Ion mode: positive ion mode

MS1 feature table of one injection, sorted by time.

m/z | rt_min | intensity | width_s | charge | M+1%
623.241 | 5.14 | 3.4e5 | 27 | 1 | 23
281.134 | 5.14 | 1.3e5 | 64 | - | -
86.060 | 5.14 | 1.2e5 | 64 | - | -
514.157 | 5.14 | 9.6e4 | 45 | - | -
562.224 | 5.14 | 8.0e4 | 12 | - | -
509.071 | 5.14 | 7.9e4 | 49 | - | -
537.197 | 5.14 | 7.5e4 | 16 | - | -
289.122 | 5.14 | 7.5e4 | 58 | - | -
582.183 | 5.14 | 6.3e4 | 34 | - | -
330.079 | 5.14 | 4.8e4 | 15 | - | -
609.225 | 5.17 | 2.6e5 | 49 | - | -
590.219 | 5.17 | 1.8e5 | 43 | - | -
746.323 | 5.17 | 8.0e4 | 31 | - | -
130.086 | 5.17 | 7.3e4 | 10 | - | -
722.310 | 5.17 | 7.1e4 | 16 | - | -
123.092 | 5.17 | 5.9e4 | 12 | - | -
140.071 | 5.17 | 5.7e4 | 27 | - | -
531.195 | 5.19 | 5.1e5 | 51 | - | -
754.335 | 5.19 | 2.8e5 | 40 | 1 | 30
337.160 | 5.19 | 2.1e5 | 28 | - | -
132.107 | 5.19 | 1.6e5 | 51 | - | -
748.321 | 5.19 | 1.4e5 | 22 | - | -
415.098 | 5.19 | 8.6e4 | 43 | - | -
569.186 | 5.19 | 8.3e4 | 40 | - | -
551.177 | 5.19 | 8.3e4 | 43 | - | -
639.210 | 5.19 | 7.6e4 | 25 | - | -
217.064 | 5.19 | 7.3e4 | 12 | - | -
715.292 | 5.19 | 7.1e4 | 34 | - | -
266.087 | 5.19 | 7.1e4 | 57 | - | -
537.165 | 5.19 | 6.2e4 | 9 | - | -
270.315 | 5.19 | 5.5e4 | 12 | - | -
552.173 | 5.22 | 2.7e5 | 49 | - | -
577.200 | 5.22 | 1.8e5 | 51 | - | -
559.189 | 5.22 | 1.2e5 | 46 | - | -
147.092 | 5.22 | 8.4e4 | 67 | - | -
761.352 | 5.22 | 7.1e4 | 34 | - | -
123.100 | 5.22 | 6.7e4 | 36 | - | -
571.186 | 5.24 | 9.6e4 | 46 | - | -
172.080 | 5.24 | 7.2e4 | 17 | - | -
732.307 | 5.24 | 5.4e4 | 10 | - | -
